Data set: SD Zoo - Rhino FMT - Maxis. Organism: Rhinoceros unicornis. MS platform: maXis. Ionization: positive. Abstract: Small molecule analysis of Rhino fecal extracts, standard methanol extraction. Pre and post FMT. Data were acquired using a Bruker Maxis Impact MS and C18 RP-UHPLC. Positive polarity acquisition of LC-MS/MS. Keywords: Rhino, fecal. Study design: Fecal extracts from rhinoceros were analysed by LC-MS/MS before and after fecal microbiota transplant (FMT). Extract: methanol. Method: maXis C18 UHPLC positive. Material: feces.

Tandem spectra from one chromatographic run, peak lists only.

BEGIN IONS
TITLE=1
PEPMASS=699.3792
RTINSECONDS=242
89.0602 250
90.0640 59
120.0816 87
133.0886 183
134.0906 76
136.0780 54
137.0579 53
155.0692 53
161.0584 55
173.0821 55
177.1122 136
248.0541 61
259.0861 102
267.1050 53
271.1001 53
277.0918 128
337.1747 54
424.1288 57
437.2326 74
443.1982 196
495.2223 53
499.2254 85
515.1238 89
685.3784 53
696.3700 229
696.8677 199
697.3663 106
699.3787 999
END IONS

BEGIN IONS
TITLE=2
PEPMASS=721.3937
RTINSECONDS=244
89.0602 92
133.0849 284
155.0758 78
177.1126 124
181.0858 49
285.0858 43
315.1164 44
349.1823 49
363.1942 47
367.2105 58
375.1970 47
376.1972 46
417.0891 44
435.1003 48
551.1036 44
718.3766 149
718.8785 129
719.3760 102
721.3908 999
END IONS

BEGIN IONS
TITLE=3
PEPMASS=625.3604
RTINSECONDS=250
269.9351 10
289.9435 10
331.9542 12
344.1725 11
393.9711 26
413.9776 15
415.9706 21
455.9902 28
468.2503 29
469.2569 13
475.9940 19
477.9886 40
540.0063 112
541.0082 22
558.0170 41
593.3348 24
622.0286 999
623.0321 237
END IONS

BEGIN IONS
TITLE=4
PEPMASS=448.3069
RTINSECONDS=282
86.0973 33
121.1005 50
137.0483 49
152.0567 92
197.1301 31
255.1199 42
269.1355 34
277.1422 33
293.1315 45
309.1355 43
446.2487 61
448.3093 999
END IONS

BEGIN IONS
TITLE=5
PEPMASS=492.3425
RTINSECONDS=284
95.0590 47
97.0665 56
105.0706 42
112.0873 175
113.0714 78
119.0865 56
123.0438 71
133.1011 55
135.0805 191
135.1182 71
138.0691 42
161.0949 54
197.0761 75
209.0804 79
209.1192 298
233.1631 59
237.1120 71
243.1508 41
262.1921 62
263.1957 51
283.1417 41
325.2161 212
342.2403 479
343.2460 122
386.2684 165
387.2775 52
404.2753 65
489.3173 72
490.3162 886
492.3429 999
END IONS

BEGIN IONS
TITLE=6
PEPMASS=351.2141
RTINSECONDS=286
124.1236 37
125.1004 37
149.0978 40
193.1221 37
195.0677 53
213.0790 108
221.1172 43
231.0909 132
239.0947 130
245.0473 34
251.0978 155
252.1030 37
257.1107 67
265.1438 33
269.1050 441
270.1101 57
271.1176 34
287.1154 747
288.1166 66
291.1169 41
293.1386 82
293.1696 49
297.0673 37
305.1276 999
306.1307 114
323.1383 74
333.2022 90
349.1987 98
351.2167 472
END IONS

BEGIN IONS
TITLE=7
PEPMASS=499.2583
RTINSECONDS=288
105.0721 24
123.0406 59
133.1029 28
157.0165 29
167.0691 36
173.1368 31
181.0811 29
195.0712 26
195.0963 28
197.0816 32
231.0915 40
235.1335 25
237.1140 31
239.0956 27
251.0952 93
253.1380 29
255.1183 39
257.1039 36
269.1057 329
270.1095 68
287.1185 679
288.1229 57
295.1547 27
305.1291 999
306.1307 108
309.1306 37
323.1364 59
331.0809 24
361.1866 24
386.2686 36
404.2744 41
427.0723 32
444.2628 26
496.3008 25
497.2932 35
499.2616 159
END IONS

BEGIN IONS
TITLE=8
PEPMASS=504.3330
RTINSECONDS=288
95.0910 13
107.0852 14
137.0602 15
145.1007 21
159.1158 18
173.1359 18
181.0799 12
187.1129 12
187.1467 13
237.1040 14
265.1441 14
269.1062 23
273.1168 13
275.1271 63
290.1277 13
291.1268 14
305.1273 13
339.1897 19
356.2221 24
367.1778 11
368.2589 11
369.2717 14
386.2715 118
387.2755 21
404.2784 47
405.2852 15
429.0661 10
501.2332 11
501.3216 13
502.3182 28
504.3324 999
END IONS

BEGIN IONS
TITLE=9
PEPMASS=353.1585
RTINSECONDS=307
84.0821 48
131.0029 80
153.0690 48
163.0396 47
212.1680 47
235.1311 67
278.2112 46
283.0602 52
295.0643 44
322.0878 54
337.1061 167
351.1816 73
353.1566 999
END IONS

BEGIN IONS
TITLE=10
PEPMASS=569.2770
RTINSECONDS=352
93.0709 39
105.0729 28
123.0429 45
123.0837 34
137.0580 24
145.1033 23
181.0835 28
195.1039 35
197.0826 37
237.1092 56
267.1238 41
268.1338 37
281.1436 26
297.2430 27
369.1857 33
488.3032 23
537.2388 25
541.2859 28
567.2582 138
569.2767 999
END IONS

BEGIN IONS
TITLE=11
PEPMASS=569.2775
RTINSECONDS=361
123.0433 149
125.0959 54
140.0727 77
143.0864 73
176.0931 59
181.0851 64
231.0606 54
237.1118 78
255.1251 57
261.1051 61
281.1400 67
299.2589 152
309.1370 68
323.1530 60
369.0655 52
509.2610 118
542.2814 58
567.2705 113
569.2734 999
END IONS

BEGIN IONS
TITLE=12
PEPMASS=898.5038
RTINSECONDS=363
132.1027 127
157.0995 97
171.1127 143
176.0379 110
189.1259 246
200.1039 99
211.1484 106
242.1539 202
272.0711 141
288.1924 267
290.0827 662
313.1853 159
359.1481 99
384.2214 92
387.1339 600
388.1369 125
412.2556 118
472.2229 463
500.2157 999
501.2219 180
513.3088 105
584.3396 118
585.3014 92
613.3004 604
614.2991 180
615.2875 98
626.3367 108
655.3598 112
684.3370 294
685.3442 168
712.4055 119
755.3734 293
756.3777 126
825.4762 163
827.4192 95
896.5139 108
END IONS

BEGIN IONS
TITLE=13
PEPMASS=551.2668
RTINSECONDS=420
113.0608 23
123.0429 33
151.0582 26
177.0941 25
179.0695 20
181.0816 32
184.0742 22
197.0778 29
223.0915 40
237.1109 27
251.1261 35
253.1411 30
291.1533 24
293.1440 20
295.1560 20
463.2408 29
464.2288 20
479.2880 31
480.2836 32
481.2683 33
481.2964 31
495.2232 31
507.2309 39
509.2651 34
522.2297 233
523.2317 109
523.2614 99
524.2346 29
525.2350 22
525.2831 37
526.3005 20
536.2670 21
548.3533 25
549.2686 27
549.3684 36
551.2658 999
END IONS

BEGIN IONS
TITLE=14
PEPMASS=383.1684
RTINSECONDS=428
82.9467 309
95.0848 341
97.0651 283
107.0866 320
121.0639 507
123.0421 782
135.1174 797
161.1327 360
173.1364 312
179.0673 353
179.1086 356
181.0818 518
197.0778 330
209.0802 309
237.1129 676
255.1316 566
293.1716 389
343.2209 426
355.2125 804
357.2341 301
373.2243 999
374.2316 287
END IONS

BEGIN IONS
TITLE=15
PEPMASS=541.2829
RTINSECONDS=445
123.0428 60
165.0879 35
181.0896 62
193.0820 43
195.1035 43
237.1102 57
294.1416 31
295.1512 97
325.1671 39
340.3282 47
343.2238 45
351.1735 39
353.1913 51
385.1862 32
409.2209 31
410.2306 44
440.2238 51
453.2358 43
465.2185 132
466.2294 31
468.2640 38
479.2919 32
497.2966 32
509.2354 40
510.2571 32
512.2476 47
523.2277 34
538.2539 459
539.2582 215
541.2817 999
END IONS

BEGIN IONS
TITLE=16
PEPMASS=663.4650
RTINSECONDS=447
195.1027 71
207.0983 76
252.0822 51
253.1069 67
267.1097 53
329.1559 59
351.1788 67
661.4651 77
663.4636 999
END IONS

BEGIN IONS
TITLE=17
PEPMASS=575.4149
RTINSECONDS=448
95.0856 33
105.0667 20
123.0426 45
137.0594 34
179.1059 35
181.0860 33
197.0825 24
235.1326 28
237.1145 33
253.1385 40
271.1187 35
283.1161 22
295.1521 31
305.1822 21
317.1736 24
323.1508 22
329.1586 21
369.1841 33
383.2047 23
476.0984 21
535.2721 157
575.4124 999
END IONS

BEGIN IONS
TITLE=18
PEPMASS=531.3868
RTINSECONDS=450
121.0619 57
137.0584 61
137.0964 52
177.0910 52
179.1068 65
195.0998 77
197.0784 110
223.0899 66
279.1562 58
329.1750 49
369.1864 52
529.3857 106
531.3887 999
END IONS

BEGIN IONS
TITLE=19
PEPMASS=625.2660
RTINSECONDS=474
287.9524 13
289.9439 10
331.9550 24
351.9597 16
393.9739 48
413.9784 27
415.9723 23
455.9886 23
465.2291 12
466.2346 14
467.2449 10
475.9933 34
477.9908 62
478.9896 12
503.2445 14
521.2512 15
538.2585 64
539.2615 22
540.0061 129
540.2700 34
541.0110 27
558.0126 38
565.2463 48
566.2564 25
567.2621 24
581.2727 16
607.2559 12
622.0291 999
623.0305 276
625.2643 85
END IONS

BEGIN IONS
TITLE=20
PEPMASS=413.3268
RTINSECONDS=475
109.0989 49
123.0406 107
123.0828 90
137.0588 72
139.0753 58
155.0669 49
165.0901 61
179.0681 72
209.0809 120
223.0947 213
237.1116 86
253.1150 52
267.1221 53
283.1155 58
411.2989 59
413.3257 999
END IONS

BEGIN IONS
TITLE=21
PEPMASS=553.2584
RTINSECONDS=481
101.0710 26
123.0426 77
123.0821 29
137.0563 55
137.0968 28
179.0713 47
181.0829 57
193.0840 49
195.1005 43
223.0919 33
233.1156 30
237.1085 62
249.1096 35
251.0841 27
253.1460 44
255.0812 27
255.1184 31
267.1143 42
269.1299 35
293.1400 31
295.1533 48
297.1672 33
307.1560 25
311.1462 35
337.1247 34
337.1605 36
351.1841 29
363.1780 35
379.1742 30
419.1819 68
523.2692 32
535.2784 28
550.2526 40
551.2683 249
551.3513 53
553.2587 999
END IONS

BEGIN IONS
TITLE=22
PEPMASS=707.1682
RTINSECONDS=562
123.0457 78
137.0580 28
151.0743 21
181.0862 49
183.0638 36
197.0774 48
209.0788 54
211.0963 19
216.9235 20
223.0938 22
237.1121 52
253.1026 23
255.1210 37
256.1271 19
283.1083 21
295.1168 18
295.1535 34
297.1257 24
301.0614 18
309.1688 23
329.1584 63
343.1794 26
351.1743 20
355.0689 25
356.0698 20
357.0698 18
359.2714 19
361.0280 18
369.1899 39
379.2076 18
381.1660 18
403.1929 21
409.2130 23
704.5438 19
705.3787 27
707.1676 999
END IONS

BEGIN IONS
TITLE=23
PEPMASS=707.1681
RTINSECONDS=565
123.0431 272
137.0573 194
165.0493 54
181.0823 127
183.0657 77
184.8887 73
191.0307 76
195.0973 92
197.0782 102
207.0975 61
209.0799 161
223.0904 98
235.1369 70
237.1109 169
247.1675 61
251.1242 92
255.1185 113
267.1205 63
279.1168 63
293.1309 67
295.1557 153
307.1533 69
311.1457 73
313.1664 89
323.1409 54
327.1825 66
329.1576 159
365.1995 97
367.2064 68
381.1929 56
383.2067 86
397.1859 66
401.1763 115
705.3896 122
705.5034 60
707.1695 999
END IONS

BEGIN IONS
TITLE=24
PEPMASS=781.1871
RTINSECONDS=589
123.0419 85
137.0578 81
139.0753 27
179.0690 31
181.0842 59
193.0856 47
195.1018 30
197.0768 36
209.0803 112
211.0946 57
223.0954 29
226.9496 29
235.1309 38
237.1111 74
247.0588 30
249.1140 28
251.1227 39
267.1207 25
279.1568 26
293.1375 47
295.1438 28
309.1688 43
311.1471 28
325.1627 29
345.1550 43
347.1448 35
351.1800 27
359.0267 38
369.1909 31
381.1915 50
385.1842 66
403.1947 37
425.2250 45
439.2327 37
459.2141 33
781.1854 999
END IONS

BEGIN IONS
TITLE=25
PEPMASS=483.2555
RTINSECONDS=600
121.0633 262
123.0419 692
137.0586 342
163.0740 146
165.0540 145
177.0883 156
179.0663 360
179.1069 106
181.0830 582
193.0820 218
195.0989 294
197.0797 234
205.0838 110
209.0776 280
209.1167 147
221.1150 129
223.0946 279
235.1291 236
237.1107 999
238.1112 177
239.0877 126
251.0877 107
251.1273 198
253.1052 121
253.1406 117
265.1070 134
279.1189 124
293.1391 239
295.1488 296
309.1678 98
311.1482 101
351.1768 123
353.1905 158
425.2068 100
481.2435 277
483.2546 323
END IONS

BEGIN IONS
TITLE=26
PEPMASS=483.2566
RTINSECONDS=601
123.0422 730
124.0452 125
125.0219 158
137.0580 243
163.0726 177
164.0827 145
165.0522 184
179.0686 425
179.1035 256
181.0841 513
183.0632 245
184.8919 132
193.0848 353
195.0986 359
197.0800 338
209.0778 266
209.1124 140
211.0966 140
221.1140 209
223.0943 209
235.1304 385
237.1111 999
239.0882 130
239.1210 130
251.1251 386
253.1062 180
255.1179 132
279.1191 145
279.1581 147
293.1367 212
295.1509 507
351.1799 143
353.1931 193
481.2458 201
481.2802 183
483.2572 331
END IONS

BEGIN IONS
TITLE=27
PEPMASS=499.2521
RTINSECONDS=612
121.0629 174
123.0417 722
137.0584 408
139.0742 137
158.9648 203
177.0902 257
179.0672 518
179.1041 201
181.0845 719
183.0627 146
184.8908 133
193.0840 214
195.1004 546
197.0783 339
209.0780 166
221.1169 164
223.0942 468
235.1308 344
237.1117 999
251.1259 371
253.1050 187
253.1396 168
255.1192 309
267.1196 243
293.1735 157
295.1530 358
296.1559 117
309.1690 211
311.1474 256
311.1813 118
325.1648 146
351.1806 121
369.1882 291
497.2341 121
497.2697 286
499.2589 198
END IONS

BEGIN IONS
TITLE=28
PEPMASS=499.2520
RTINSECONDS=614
90.9764 153
123.0424 824
137.0587 487
158.9655 296
163.0728 254
165.0538 200
177.0893 242
179.0694 620
179.1050 304
181.0854 826
183.0619 223
193.0839 235
195.1004 522
197.0784 285
209.0808 321
211.0938 140
221.1125 237
223.0948 349
225.0729 152
235.1315 236
237.1100 999
239.1254 184
251.1279 546
253.1073 142
253.1402 254
255.1216 438
267.1152 146
295.1505 539
309.1658 232
311.1497 257
325.1609 215
349.1636 142
353.1963 203
369.1935 167
497.2436 178
499.2450 297
END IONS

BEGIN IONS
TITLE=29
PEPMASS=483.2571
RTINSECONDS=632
121.0638 177
123.0411 884
124.0464 136
137.0575 529
163.0729 206
165.0546 281
177.0885 290
179.0692 265
179.1074 198
181.0856 703
193.0848 408
195.0997 634
197.0766 154
209.0793 439
209.1131 236
223.0943 550
235.1307 257
237.1107 999
238.1150 212
251.1251 367
255.1242 296
267.1206 164
277.1444 220
291.1585 133
293.1357 255
293.1732 182
295.1530 699
309.1270 192
309.1656 172
311.1461 177
323.1465 163
335.1814 142
351.1814 208
353.1919 315
481.2767 179
483.2565 390
END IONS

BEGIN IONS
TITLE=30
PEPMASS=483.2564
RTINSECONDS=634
121.0647 130
123.0425 566
163.0733 106
165.0537 109
177.0909 203
179.0692 285
179.1059 166
181.0851 563
191.0692 101
193.0838 207
195.0990 357
197.0804 171
209.0785 275
209.1150 106
221.1161 118
223.0960 317
235.0925 115
235.1313 245
237.1102 999
238.1127 125
249.1117 109
251.1239 236
255.1202 135
267.1243 125
277.1410 138
279.1248 141
291.1613 108
293.1381 105
295.1519 488
297.1338 130
309.1682 132
311.1472 183
351.1775 183
353.1939 203
481.2497 152
483.2535 270
END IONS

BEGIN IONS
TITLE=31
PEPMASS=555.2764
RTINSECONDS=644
123.0420 910
137.0593 295
163.0736 157
177.0919 273
179.0659 256
179.1054 207
181.0852 695
193.0838 178
195.1011 532
209.0789 450
216.9241 218
221.1156 178
223.0916 333
226.9500 329
235.1299 210
237.1096 999
239.0909 224
251.0913 193
251.1280 401
253.1089 183
255.1222 202
265.1052 209
267.1207 208
293.1356 184
293.1671 209
295.1512 512
296.1583 182
309.1332 234
309.1664 187
311.1478 387
329.1550 209
351.1782 235
367.1738 165
369.1862 158
553.2620 226
553.2998 352
END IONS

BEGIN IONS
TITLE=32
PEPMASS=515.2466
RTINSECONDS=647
121.0619 109
123.0424 999
137.0590 414
163.0722 93
165.0514 124
177.0891 98
179.1062 170
181.0844 430
183.0608 110
193.0808 190
195.0991 435
197.0794 489
205.0422 105
207.1019 157
209.0784 419
211.0937 157
221.1162 154
223.0954 162
235.1314 166
237.1115 534
239.1259 151
251.1257 321
253.1065 116
253.1402 155
255.1223 261
265.1042 113
267.1194 269
269.1340 110
293.1378 115
295.1515 234
311.1506 192
325.1613 262
329.1595 104
369.1905 100
385.1847 179
513.2568 153
END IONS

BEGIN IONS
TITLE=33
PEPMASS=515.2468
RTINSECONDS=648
121.0650 155
123.0423 999
137.0573 505
138.0632 141
163.0739 183
165.0541 218
177.0892 271
179.0703 310
179.1064 187
181.0838 646
183.0641 228
193.0842 373
195.0996 349
197.0796 503
209.0782 472
211.0956 243
223.0951 213
237.1095 666
237.1420 176
239.0903 177
251.1275 404
253.1045 146
253.1430 206
255.1206 445
267.1225 349
269.1363 185
271.1140 131
293.1719 198
295.1543 262
307.1531 134
311.1465 407
323.1463 158
325.1621 239
383.2025 182
385.1836 204
513.2662 264
END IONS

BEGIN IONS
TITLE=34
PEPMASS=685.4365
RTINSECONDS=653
123.0428 60
137.0588 37
158.9665 19
177.0862 20
179.0694 19
181.0808 32
193.0858 27
195.1004 39
197.0786 28
209.0804 35
211.0940 23
216.9239 22
223.0920 18
226.9518 22
235.1309 20
237.1122 55
239.0923 22
251.1278 29
253.1398 18
255.1184 32
267.1221 23
279.1217 24
293.1367 24
295.1538 41
305.1361 17
311.1520 36
323.1455 24
329.1606 30
367.1726 25
369.1894 27
381.1897 21
383.1706 20
383.2038 18
385.1836 22
683.3489 23
685.4363 999
END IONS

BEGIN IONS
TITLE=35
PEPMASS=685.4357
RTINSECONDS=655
123.0419 44
137.0590 39
158.9664 14
179.0694 18
181.0854 26
183.0634 13
195.1005 23
197.0803 19
209.0803 22
211.0966 20
216.9237 15
221.1130 11
223.0937 21
226.9521 27
237.1115 40
253.1083 11
255.1203 18
269.1332 11
283.1183 12
295.1547 18
309.1700 11
311.1501 17
323.1456 14
325.1628 11
327.1454 11
329.1586 28
337.1713 10
343.1727 10
367.1716 16
369.1889 15
381.1896 12
385.1827 18
399.2006 11
427.2278 12
683.3500 15
685.4362 999
END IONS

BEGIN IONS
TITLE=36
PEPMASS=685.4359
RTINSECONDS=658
123.0406 13
137.0564 9
177.0896 5
179.0670 9
181.0836 13
183.0619 6
195.0987 9
197.0788 8
209.0797 10
223.0948 8
226.9534 8
237.1099 11
253.1075 6
255.1196 10
295.1531 9
311.1496 7
323.1505 5
329.1584 13
339.1415 7
341.1610 7
351.1792 8
367.1791 6
369.1896 10
381.1893 9
385.1802 8
397.1855 7
683.3327 5
685.4357 999
END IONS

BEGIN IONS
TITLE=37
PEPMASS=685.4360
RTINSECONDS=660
123.0426 37
137.0578 15
177.0900 7
179.0681 8
179.1062 9
181.0837 19
183.0642 6
193.0851 12
195.1007 15
197.0793 14
209.0804 12
211.0966 12
226.9529 10
235.1288 7
237.1105 19
237.1445 6
251.1259 11
253.1048 7
255.1212 13
267.1214 12
283.1161 7
295.1514 13
323.1454 10
325.1641 8
327.1426 9
329.1571 10
341.1564 7
343.1694 7
351.1789 9
365.1927 7
369.1874 9
381.1882 13
383.2078 6
683.3379 6
683.4301 7
685.4355 999
END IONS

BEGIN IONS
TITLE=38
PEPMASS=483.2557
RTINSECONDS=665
123.0430 646
137.0588 276
158.9646 157
177.0902 205
179.0690 390
179.1046 221
181.0844 477
193.0869 233
195.0987 414
196.1032 137
197.0781 191
209.0795 317
209.1145 156
211.0959 127
221.1133 138
223.0948 308
235.1325 255
237.1100 999
238.1135 161
239.1233 112
251.1269 280
253.1072 147
253.1404 180
255.1210 154
267.1207 189
279.1225 171
293.1380 165
295.1183 144
295.1520 716
297.1256 130
309.1341 145
311.1427 134
335.1820 113
351.1786 210
353.1925 227
481.2616 172
END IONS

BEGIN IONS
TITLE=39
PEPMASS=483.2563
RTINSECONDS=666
121.0636 132
123.0430 595
137.0582 115
158.9666 116
163.0729 116
177.0894 333
179.0697 289
179.1037 184
181.0838 491
183.0635 116
191.0659 105
193.0832 230
195.1011 485
197.0797 154
209.0812 234
211.0978 107
221.1169 164
223.0973 225
235.1331 228
237.1106 999
251.0898 108
251.1255 208
253.1404 168
255.1196 125
293.1371 198
293.1686 158
295.1540 576
296.1576 125
307.1487 105
309.1344 117
311.1496 167
349.1606 106
351.1780 175
353.1926 268
481.2414 245
483.2563 310
END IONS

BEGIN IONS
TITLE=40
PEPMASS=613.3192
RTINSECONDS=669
90.9768 177
123.0423 999
137.0572 571
158.9661 272
163.0736 230
179.0676 362
179.1065 280
181.0850 799
183.0646 189
195.0985 484
197.0783 338
205.0441 317
207.0994 274
209.0786 307
223.0940 333
226.9530 427
235.1316 352
237.1130 685
251.1271 285
253.1044 375
255.1225 281
267.1230 200
295.1515 527
307.1495 187
309.1663 207
311.1483 419
311.1776 250
313.1635 283
323.1493 365
325.1644 308
327.1433 289
329.1590 467
351.1786 198
369.1885 191
611.3310 232
613.3156 327
END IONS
